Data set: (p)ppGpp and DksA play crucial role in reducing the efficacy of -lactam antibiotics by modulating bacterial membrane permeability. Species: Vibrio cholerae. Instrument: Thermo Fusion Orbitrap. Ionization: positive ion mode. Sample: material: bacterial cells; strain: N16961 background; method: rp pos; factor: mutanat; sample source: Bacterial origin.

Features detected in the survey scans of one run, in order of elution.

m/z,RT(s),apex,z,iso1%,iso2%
839.4471,716,8.0e3,-,-,-
203.0591,716,7.8e3,-,-,-
247.0854,716,5.7e3,-,-,-
134.9587,718,1.7e4,-,-,-
180.9842,718,1.5e4,-,-,-
136.0044,718,1.4e4,-,-,-
371.1628,718,1.3e4,-,-,-
317.1273,718,1.2e4,-,-,-
194.9999,718,1.0e4,-,-,-
357.1471,718,9.1e3,-,-,-
131.9614,718,8.4e3,-,-,-
325.1353,718,7.6e3,-,-,-
131.0017,718,5.9e3,-,-,-
125.9863,719,3.0e4,-,-,-
255.0588,719,2.9e4,-,-,-
174.9756,719,2.4e4,-,-,-
359.2106,719,2.4e4,-,-,-
177.0071,719,2.2e4,-,-,-
144.9809,719,2.1e4,-,-,-
143.9969,719,1.4e4,-,-,-
105.0398,719,1.2e4,-,-,-
153.0051,719,1.2e4,-,-,-
166.0023,719,1.1e4,-,-,-
219.0540,719,1.1e4,-,-,-
301.1326,719,1.1e4,-,-,-
88.9527,719,1.1e4,-,-,-
121.9887,719,9.9e3,-,-,-
197.0177,719,8.4e3,-,-,-
845.4643,719,7.3e3,-,-,-
88.9911,721,3.0e4,-,-,-
120.9788,721,2.8e4,-,-,-
70.9806,721,2.3e4,-,-,-
160.9600,721,1.7e4,-,-,-
345.1949,721,1.6e4,-,-,-
277.0959,721,1.3e4,-,-,-
158.0125,721,1.3e4,-,-,-
121.0174,721,1.1e4,-,-,-
151.9867,721,9.0e3,-,-,-
263.9340,721,8.7e3,-,-,-
246.9438,721,8.7e3,-,-,-
355.2821,721,7.9e3,-,-,-
175.0359,721,7.5e3,-,-,-
133.9761,721,6.6e3,-,-,-
236.9151,721,6.6e3,-,-,-
171.1014,721,5.2e3,-,-,-
158.9631,723,3.0e4,-,-,-
285.1911,723,1.8e4,-,-,-
103.0068,723,1.5e4,-,-,-
162.9588,723,1.4e4,-,-,-
371.1742,723,6.9e3,-,-,-
216.0544,723,6.7e3,-,-,-
212.0530,723,6.5e3,-,-,-
281.9445,723,5.3e3,-,-,-
232.9283,723,4.7e3,-,-,-
176.9744,725,1.7e4,-,-,-
107.9669,725,1.7e4,-,-,-
140.0319,725,1.2e4,-,-,-
181.0020,725,8.9e3,-,-,-
193.1199,725,8.4e3,-,-,-
277.2138,725,5.9e3,-,-,-
457.2716,725,5.1e3,-,-,-
175.0278,725,4.5e3,-,-,-
303.2018,725,4.5e3,-,-,-
144.9482,726,3.0e4,-,-,-
80.9480,726,1.3e4,-,-,-
167.0227,726,1.3e4,-,-,-
71.9520,726,1.3e4,-,-,-
341.2664,726,8.7e3,-,-,-
217.0384,726,8.1e3,-,-,-
118.9820,726,8.0e3,-,-,-
295.2245,726,6.0e3,-,-,-
299.1983,728,1.4e4,-,-,-
237.1824,728,9.9e3,-,-,-
318.1589,728,7.5e3,-,-,-
256.0792,728,7.0e3,-,-,-
81.0171,728,6.7e3,-,-,-
125.0597,728,6.7e3,-,-,-
197.1148,728,6.1e3,-,-,-
244.8861,728,5.5e3,-,-,-
123.9409,728,5.4e3,-,-,-
137.0008,728,5.2e3,-,-,-
273.2062,728,5.0e3,-,-,-
252.9612,728,4.5e3,-,-,-
141.0522,728,3.9e3,-,-,-
157.0836,730,2.9e4,-,-,-
313.2140,730,2.2e4,-,-,-
129.0303,730,2.1e4,-,-,-
138.9894,730,1.3e4,-,-,-
255.1357,730,8.7e3,-,-,-
302.1445,730,8.6e3,-,-,-
159.9823,732,1.1e4,-,-,-
271.1307,732,5.6e3,-,-,-
377.2630,732,5.5e3,-,-,-
179.1044,732,4.4e3,-,-,-
194.1176,733,2.1e4,-,-,-
237.1461,733,5.8e3,-,-,-
86.0602,733,5.7e3,-,-,-
229.1799,733,4.9e3,-,-,-
82.9450,733,4.8e3,-,-,-
317.1151,733,4.6e3,-,-,-
141.0139,735,3.5e4,-,-,-
113.0190,735,1.5e4,-,-,-
225.1824,735,1.3e4,-,-,-
241.2049,735,8.7e3,-,-,-
255.1721,737,2.2e4,-,-,-
123.0034,737,2.1e4,-,-,-
240.1651,737,1.7e4,-,-,-
167.1067,737,1.2e4,-,-,-
325.1776,737,9.9e3,-,-,-
187.0013,737,5.1e3,-,-,-
175.9885,737,5.1e3,-,-,-
250.2014,737,3.9e3,-,-,-
133.9593,737,3.8e3,-,-,-
129.0533,737,3.4e3,-,-,-
148.9758,739,3.1e4,-,-,-
217.1070,739,9.1e3,-,-,-
479.1434,739,7.5e3,-,-,-
219.0276,739,7.3e3,-,-,-
118.0945,739,4.0e3,-,-,-
432.0260,741,4.6e3,-,-,-
195.0992,741,4.4e3,-,-,-
205.0119,742,1.5e4,-,-,-
285.2425,742,9.7e3,-,-,-
192.0085,742,7.8e3,-,-,-
577.9668,742,7.1e3,-,-,-
293.2881,742,4.1e3,-,-,-
137.0594,742,3.9e3,-,-,-
175.1113,742,3.4e3,-,-,-
164.1363,742,3.3e3,-,-,-
241.2049,744,9.1e3,-,-,-
478.1463,744,8.8e3,-,-,-
223.0966,744,4.7e3,-,-,-
205.1224,744,4.1e3,-,-,-
256.1755,744,3.8e3,-,-,-
267.2320,744,3.7e3,-,-,-
217.1071,746,9.1e3,-,-,-
131.0017,746,4.2e3,-,-,-
181.0840,746,3.8e3,-,-,-
352.2824,748,5.7e3,-,-,-
128.1071,748,5.5e3,-,-,-
253.2157,748,5.4e3,-,-,-
520.1389,748,5.0e3,-,-,-
139.0503,748,4.1e3,-,-,-
165.1387,748,3.7e3,-,-,-
307.1860,748,3.2e3,-,-,-
477.1464,749,2.7e4,-,-,-
172.9787,749,1.2e4,-,-,-
139.0546,749,1.0e4,-,-,-
226.1591,749,6.1e3,-,-,-
131.9505,749,5.8e3,-,-,-
236.2090,751,4.0e3,-,-,-
203.1431,751,3.4e3,-,-,-
217.1587,751,3.3e3,-,-,-
253.2527,753,5.2e3,-,-,-
387.0964,753,4.2e3,-,-,-
277.2651,755,1.1e4,-,-,-
305.1904,755,8.2e3,-,-,-
316.1333,755,5.0e3,-,-,-
594.1581,755,4.7e3,-,-,-
165.1274,755,4.1e3,-,-,-
270.2510,755,3.9e3,-,-,-
151.0061,755,3.4e3,-,-,-
234.9462,757,8.1e3,-,-,-
171.1014,757,7.0e3,-,-,-
129.0544,757,5.1e3,-,-,-
131.0704,757,4.5e3,-,-,-
193.1223,757,4.0e3,-,-,-
104.0788,757,2.7e3,-,-,-
150.0059,758,1.3e4,-,-,-
217.0319,758,1.1e4,-,-,-
311.2558,758,6.1e3,-,-,-
126.0423,758,5.3e3,-,-,-
118.0945,758,4.0e3,-,-,-
167.0686,758,3.6e3,-,-,-
229.1799,760,5.4e3,-,-,-
164.9776,760,5.4e3,-,-,-
176.9845,760,3.7e3,-,-,-
133.9593,760,3.6e3,-,-,-
141.0659,760,3.2e3,-,-,-
135.0233,762,2.4e4,-,-,-
148.9758,762,1.9e4,-,-,-
167.1066,762,1.4e4,-,-,-
149.9974,762,1.3e4,-,-,-
168.0080,762,9.1e3,-,-,-
213.0006,762,8.1e3,-,-,-
164.9799,762,6.5e3,-,-,-
172.1414,762,4.8e3,-,-,-
182.0321,762,4.0e3,-,-,-
238.0790,764,6.0e3,-,-,-
277.2138,764,5.9e3,-,-,-
145.0496,764,5.0e3,-,-,-
267.2320,764,4.6e3,-,-,-
267.1957,764,4.4e3,-,-,-
173.9615,764,3.8e3,-,-,-
171.1015,765,6.8e3,-,-,-
247.1121,765,4.7e3,-,-,-
239.2370,765,3.9e3,-,-,-
153.0529,765,3.0e3,-,-,-
183.1015,767,8.3e3,-,-,-
196.0029,767,7.9e3,-,-,-
